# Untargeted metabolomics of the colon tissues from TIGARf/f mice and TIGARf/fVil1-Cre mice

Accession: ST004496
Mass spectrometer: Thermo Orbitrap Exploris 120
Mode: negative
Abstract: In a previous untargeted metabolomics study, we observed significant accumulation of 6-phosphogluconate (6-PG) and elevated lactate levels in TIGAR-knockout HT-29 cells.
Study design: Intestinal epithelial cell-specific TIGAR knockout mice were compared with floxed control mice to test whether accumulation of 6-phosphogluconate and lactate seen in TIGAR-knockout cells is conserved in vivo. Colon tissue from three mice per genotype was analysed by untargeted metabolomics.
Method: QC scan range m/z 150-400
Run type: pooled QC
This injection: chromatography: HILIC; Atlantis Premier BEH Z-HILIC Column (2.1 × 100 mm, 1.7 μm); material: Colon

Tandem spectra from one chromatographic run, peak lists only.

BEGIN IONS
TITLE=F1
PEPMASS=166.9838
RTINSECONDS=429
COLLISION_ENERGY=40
68.9957 40
74.8873 26
147.1137 26
148.9733 71
166.9845 100
END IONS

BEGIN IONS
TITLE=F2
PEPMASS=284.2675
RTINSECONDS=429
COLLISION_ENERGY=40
61.9885 4
201.0717 53
202.0788 92
203.0873 100
284.2689 20
END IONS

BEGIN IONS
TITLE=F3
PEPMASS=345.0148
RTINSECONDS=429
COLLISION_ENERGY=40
59.0140 25
141.0171 22
201.0712 50
202.0788 88
203.0874 100
END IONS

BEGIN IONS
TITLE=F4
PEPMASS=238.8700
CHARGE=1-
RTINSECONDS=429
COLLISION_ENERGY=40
201.0714 55
202.0788 95
203.0868 100
238.8699 14
END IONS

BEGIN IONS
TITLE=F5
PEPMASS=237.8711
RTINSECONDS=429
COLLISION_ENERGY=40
201.0718 50
202.0788 86
203.0873 100
237.8713 14
END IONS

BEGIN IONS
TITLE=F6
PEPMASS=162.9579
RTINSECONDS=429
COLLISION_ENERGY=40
61.9884 69
66.0097 46
162.9584 100
END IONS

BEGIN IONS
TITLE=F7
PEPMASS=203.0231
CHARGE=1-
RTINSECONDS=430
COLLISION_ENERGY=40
59.0138 51
91.9836 4
103.8694 5
201.0714 100
203.0247 8
END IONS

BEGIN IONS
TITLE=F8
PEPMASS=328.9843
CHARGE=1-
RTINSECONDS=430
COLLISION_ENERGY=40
59.0140 18
141.0172 9
201.0712 57
202.0788 96
203.0873 100
246.9799 10
END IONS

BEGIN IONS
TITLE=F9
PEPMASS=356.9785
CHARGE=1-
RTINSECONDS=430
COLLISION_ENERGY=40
59.0139 29
141.0174 8
192.9739 13
201.0715 57
202.0788 97
202.9780 5
203.0872 100
274.9761 5
END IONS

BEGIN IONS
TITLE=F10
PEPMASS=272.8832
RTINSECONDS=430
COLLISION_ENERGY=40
116.9286 15
201.0711 47
202.0788 89
203.0868 100
END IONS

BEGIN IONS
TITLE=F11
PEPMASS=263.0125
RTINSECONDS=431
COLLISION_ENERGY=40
59.0140 14
141.0181 5
201.0717 53
202.0788 92
203.0870 100
END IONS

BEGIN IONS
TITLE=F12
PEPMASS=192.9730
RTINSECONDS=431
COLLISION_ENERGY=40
58.8579 54
59.0140 100
65.5826 53
72.3652 55
128.2921 63
END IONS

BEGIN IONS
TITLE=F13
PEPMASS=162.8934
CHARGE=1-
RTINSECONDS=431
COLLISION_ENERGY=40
61.9884 33
96.9660 25
162.8932 100
END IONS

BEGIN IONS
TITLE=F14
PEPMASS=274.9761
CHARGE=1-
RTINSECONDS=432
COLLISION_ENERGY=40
59.0140 15
201.0719 53
202.0788 86
203.0872 100
END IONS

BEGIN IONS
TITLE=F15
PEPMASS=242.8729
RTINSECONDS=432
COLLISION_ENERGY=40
201.0712 50
202.0554 6
202.0788 97
203.0869 100
242.8728 21
END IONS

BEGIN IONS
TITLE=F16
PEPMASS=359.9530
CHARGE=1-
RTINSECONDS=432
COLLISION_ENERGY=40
61.9884 22
143.9917 8
201.0716 54
202.0788 97
203.0871 100
END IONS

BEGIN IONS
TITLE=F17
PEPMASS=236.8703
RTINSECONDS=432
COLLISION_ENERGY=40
59.0141 8
116.9286 18
201.0717 49
201.0929 4
202.0788 92
202.9799 4
203.0875 100
236.8708 18
END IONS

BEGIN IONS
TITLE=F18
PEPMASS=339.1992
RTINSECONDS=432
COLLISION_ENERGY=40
183.0124 8
201.0717 60
202.0788 96
203.0871 100
339.1990 17
END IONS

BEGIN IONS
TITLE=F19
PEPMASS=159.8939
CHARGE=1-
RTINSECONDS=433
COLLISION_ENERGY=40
60.8614 38
66.0101 35
80.6519 32
88.5668 29
159.8938 100
END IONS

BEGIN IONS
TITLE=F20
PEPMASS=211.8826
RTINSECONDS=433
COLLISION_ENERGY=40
63.9626 4
64.9705 8
126.9053 16
201.0717 57
202.0788 100
203.0875 100
END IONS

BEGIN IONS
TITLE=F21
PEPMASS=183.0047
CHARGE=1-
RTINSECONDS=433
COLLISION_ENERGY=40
183.1400 100
END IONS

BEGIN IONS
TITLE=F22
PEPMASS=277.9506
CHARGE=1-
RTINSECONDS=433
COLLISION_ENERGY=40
61.9888 6
201.0717 47
202.0788 97
203.0874 100
END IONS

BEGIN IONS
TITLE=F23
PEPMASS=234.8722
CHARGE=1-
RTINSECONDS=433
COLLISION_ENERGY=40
59.0141 10
156.8949 6
168.9886 4
201.0713 52
202.0788 94
203.0872 100
234.8730 35
END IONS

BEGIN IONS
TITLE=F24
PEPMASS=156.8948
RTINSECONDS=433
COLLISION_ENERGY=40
59.0140 29
156.8953 100
END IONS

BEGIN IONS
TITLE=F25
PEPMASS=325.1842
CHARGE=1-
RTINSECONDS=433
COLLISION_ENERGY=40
183.0122 8
201.0719 54
202.0788 95
203.0872 100
325.1847 16
END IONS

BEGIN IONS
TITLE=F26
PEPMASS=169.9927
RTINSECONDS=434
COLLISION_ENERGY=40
53.8054 89
55.3222 100
74.5998 94
END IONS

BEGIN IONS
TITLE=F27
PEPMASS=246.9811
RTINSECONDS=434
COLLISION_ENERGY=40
59.0139 14
141.0169 5
201.0717 45
202.0788 87
203.0872 100
END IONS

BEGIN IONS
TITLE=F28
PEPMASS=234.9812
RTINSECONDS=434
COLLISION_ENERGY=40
59.0139 13
156.8953 6
201.0714 56
202.0788 90
203.0873 100
234.9828 4
END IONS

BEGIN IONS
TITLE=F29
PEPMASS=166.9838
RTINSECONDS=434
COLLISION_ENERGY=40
51.6071 30
116.9765 37
148.9737 87
166.9845 100
END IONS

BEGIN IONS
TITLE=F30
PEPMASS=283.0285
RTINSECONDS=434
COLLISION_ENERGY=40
59.0139 11
78.9593 4
201.0255 8
201.0714 56
202.0788 88
203.0871 100
END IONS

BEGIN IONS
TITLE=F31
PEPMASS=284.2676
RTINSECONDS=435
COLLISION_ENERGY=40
201.0721 47
202.0788 91
203.0874 100
284.2692 10
END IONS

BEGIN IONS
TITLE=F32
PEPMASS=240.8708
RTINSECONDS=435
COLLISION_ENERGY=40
162.8937 11
201.0710 57
201.0923 5
202.0788 87
203.0870 100
240.8708 74
END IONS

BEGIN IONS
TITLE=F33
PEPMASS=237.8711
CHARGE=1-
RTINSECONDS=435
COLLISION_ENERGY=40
159.8945 9
201.0716 48
202.0788 100
203.0872 91
237.8714 51
END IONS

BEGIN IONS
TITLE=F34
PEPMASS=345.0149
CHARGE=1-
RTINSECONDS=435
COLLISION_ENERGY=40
59.0138 21
141.0173 25
201.0714 43
202.0788 85
203.0870 100
262.8538 5
END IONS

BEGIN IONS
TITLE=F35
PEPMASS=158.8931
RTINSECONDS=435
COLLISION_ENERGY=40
61.9401 26
114.9202 30
116.9297 36
158.8932 100
END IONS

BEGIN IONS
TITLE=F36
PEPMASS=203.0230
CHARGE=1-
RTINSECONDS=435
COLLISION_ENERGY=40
50.0457 6
59.0140 43
108.0443 5
148.9473 6
201.0714 100
203.0247 8
END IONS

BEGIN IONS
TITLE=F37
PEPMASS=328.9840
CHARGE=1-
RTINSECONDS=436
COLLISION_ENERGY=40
59.0139 19
141.0173 10
201.0716 57
202.0788 92
203.0872 100
246.9818 8
END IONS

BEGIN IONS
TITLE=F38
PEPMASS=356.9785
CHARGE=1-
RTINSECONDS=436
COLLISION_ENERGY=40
59.0140 24
141.0176 8
192.9732 13
201.0714 41
202.0788 91
203.0872 100
274.9767 6
END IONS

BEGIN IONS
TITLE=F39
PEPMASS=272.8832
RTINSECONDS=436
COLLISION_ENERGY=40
116.9288 20
201.0717 62
202.0788 99
203.0869 100
END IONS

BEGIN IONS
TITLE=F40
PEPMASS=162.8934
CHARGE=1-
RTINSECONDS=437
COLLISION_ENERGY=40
61.9885 17
100.1206 8
145.8919 9
162.8936 100
END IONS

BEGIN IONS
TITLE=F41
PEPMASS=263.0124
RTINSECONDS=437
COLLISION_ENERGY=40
59.0140 19
141.0174 8
201.0713 58
202.0788 97
203.0869 100
END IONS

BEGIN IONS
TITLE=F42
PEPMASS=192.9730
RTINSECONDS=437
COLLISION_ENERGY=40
59.0139 100
63.0274 53
END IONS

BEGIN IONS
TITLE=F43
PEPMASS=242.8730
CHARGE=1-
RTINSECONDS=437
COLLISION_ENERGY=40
201.0720 43
202.0558 6
202.0788 83
203.0871 100
242.8728 36
END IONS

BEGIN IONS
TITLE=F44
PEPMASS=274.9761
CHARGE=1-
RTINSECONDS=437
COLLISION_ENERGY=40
59.0139 14
192.9736 5
201.0715 49
202.0788 92
203.0871 100
219.0810 4
END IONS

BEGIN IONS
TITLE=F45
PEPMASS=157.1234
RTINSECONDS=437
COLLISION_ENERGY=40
59.0142 82
157.1236 100
END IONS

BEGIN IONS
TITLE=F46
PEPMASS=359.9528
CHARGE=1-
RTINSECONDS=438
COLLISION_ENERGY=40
61.9884 19
143.9922 10
201.0712 47
202.0788 95
203.0872 100
END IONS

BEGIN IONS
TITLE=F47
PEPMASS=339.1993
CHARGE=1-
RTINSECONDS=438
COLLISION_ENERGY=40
183.0131 9
201.0715 46
202.0788 91
203.0873 100
339.1982 18
END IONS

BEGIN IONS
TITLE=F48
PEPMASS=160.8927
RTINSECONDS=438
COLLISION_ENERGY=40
94.0338 13
96.7115 13
118.0164 12
160.8934 100
END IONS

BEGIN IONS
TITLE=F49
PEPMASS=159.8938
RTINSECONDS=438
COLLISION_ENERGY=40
66.0100 30
133.0273 100
159.8941 99
END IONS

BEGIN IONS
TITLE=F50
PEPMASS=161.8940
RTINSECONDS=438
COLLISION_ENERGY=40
66.0099 30
87.3157 30
115.9208 60
161.8947 100
END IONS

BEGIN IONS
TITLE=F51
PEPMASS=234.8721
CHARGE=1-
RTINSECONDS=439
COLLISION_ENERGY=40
59.0140 11
156.8948 6
168.9891 5
201.0714 41
202.0788 93
203.0869 100
234.8724 42
END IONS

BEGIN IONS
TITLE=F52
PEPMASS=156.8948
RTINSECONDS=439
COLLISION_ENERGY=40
59.0139 23
98.1128 13
119.9168 13
134.8704 12
156.8946 100
END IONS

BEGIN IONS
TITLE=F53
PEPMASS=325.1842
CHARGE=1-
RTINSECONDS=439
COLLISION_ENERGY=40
183.0127 7
201.0718 48
202.0788 100
203.0873 90
325.1857 16
END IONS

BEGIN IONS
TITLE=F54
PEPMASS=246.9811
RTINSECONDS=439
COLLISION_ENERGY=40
59.0140 16
141.0177 4
201.0712 50
202.0788 89
203.0869 100
END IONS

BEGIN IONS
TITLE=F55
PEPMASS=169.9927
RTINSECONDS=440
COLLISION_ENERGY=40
52.0245 78
55.9543 81
56.9300 92
58.0187 82
65.0410 77
66.0413 80
66.9815 71
68.0792 87
81.0382 90
85.9454 76
90.0274 82
100.1243 77
117.0611 85
123.9761 88
125.1362 100
142.0154 99
158.8736 79
169.9950 79
END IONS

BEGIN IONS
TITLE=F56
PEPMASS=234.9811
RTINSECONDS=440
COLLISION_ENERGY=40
59.0140 13
156.8954 6
168.9893 5
201.0715 47
202.0788 88
203.0872 100
END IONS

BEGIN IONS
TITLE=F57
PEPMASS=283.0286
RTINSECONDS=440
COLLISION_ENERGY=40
59.0140 12
201.0260 4
201.0716 53
202.0788 95
203.0875 100
END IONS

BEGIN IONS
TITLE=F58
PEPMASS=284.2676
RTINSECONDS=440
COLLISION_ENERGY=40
201.0717 45
202.0788 90
203.0872 100
284.2683 12
END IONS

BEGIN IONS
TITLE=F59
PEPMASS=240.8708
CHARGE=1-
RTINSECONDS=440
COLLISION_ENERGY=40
162.8941 10
201.0717 52
202.0788 100
203.0873 100
240.8711 74
END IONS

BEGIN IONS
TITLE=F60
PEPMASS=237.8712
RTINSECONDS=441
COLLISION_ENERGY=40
159.8936 6
201.0715 60
201.0928 5
202.0788 99
203.0873 100
219.8615 5
237.8717 49
END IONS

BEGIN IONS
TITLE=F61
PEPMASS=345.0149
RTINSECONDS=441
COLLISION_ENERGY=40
59.0139 34
141.0170 22
201.0716 67
202.0788 100
203.0875 97
262.8530 6
END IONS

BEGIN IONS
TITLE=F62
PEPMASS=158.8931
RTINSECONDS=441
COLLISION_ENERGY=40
96.0663 23
116.9292 31
158.8939 100
END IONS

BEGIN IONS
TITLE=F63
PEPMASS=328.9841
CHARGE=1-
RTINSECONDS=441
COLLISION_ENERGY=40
59.0140 23
141.0172 12
201.0717 48
202.0788 94
203.0875 100
246.9821 10
END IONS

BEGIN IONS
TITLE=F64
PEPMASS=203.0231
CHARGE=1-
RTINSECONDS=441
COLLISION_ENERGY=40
59.0139 57
64.9049 6
160.8943 10
201.0718 100
END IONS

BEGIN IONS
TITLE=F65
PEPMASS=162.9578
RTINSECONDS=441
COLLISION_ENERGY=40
58.0027 71
61.9884 100
92.8863 67
111.9450 60
END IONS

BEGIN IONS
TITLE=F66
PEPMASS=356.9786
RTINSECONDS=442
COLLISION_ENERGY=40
59.0140 21
141.0170 5
192.9736 10
201.0715 52
202.0788 98
203.0872 100
274.9772 4
END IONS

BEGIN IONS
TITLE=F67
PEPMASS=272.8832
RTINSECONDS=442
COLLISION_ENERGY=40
116.9290 17
201.0719 58
202.0788 89
203.0874 100
END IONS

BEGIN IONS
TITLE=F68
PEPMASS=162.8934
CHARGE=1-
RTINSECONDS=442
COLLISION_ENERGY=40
61.9884 21
144.0118 11
162.8938 100
END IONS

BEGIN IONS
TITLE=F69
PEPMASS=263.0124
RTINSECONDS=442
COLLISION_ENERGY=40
59.0139 21
141.0170 5
201.0717 39
202.0788 97
203.0871 100
END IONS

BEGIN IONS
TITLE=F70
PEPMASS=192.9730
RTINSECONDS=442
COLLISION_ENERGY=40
59.0139 100
174.9005 57
190.1034 46
END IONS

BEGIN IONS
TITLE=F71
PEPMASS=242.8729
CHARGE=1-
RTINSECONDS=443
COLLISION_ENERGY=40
201.0716 43
202.0788 88
203.0874 100
242.8722 19
END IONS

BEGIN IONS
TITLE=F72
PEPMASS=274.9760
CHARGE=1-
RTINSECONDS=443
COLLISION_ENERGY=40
59.0141 14
201.0715 53
202.0788 100
203.0873 93
END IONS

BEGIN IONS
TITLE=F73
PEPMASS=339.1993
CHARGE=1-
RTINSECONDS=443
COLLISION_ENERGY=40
183.0126 9
201.0709 50
202.0788 87
203.0868 100
339.2004 17
END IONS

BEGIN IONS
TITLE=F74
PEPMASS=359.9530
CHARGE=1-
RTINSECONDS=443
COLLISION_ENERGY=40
61.9883 23
143.9919 7
201.0710 54
202.0788 94
203.0869 100
END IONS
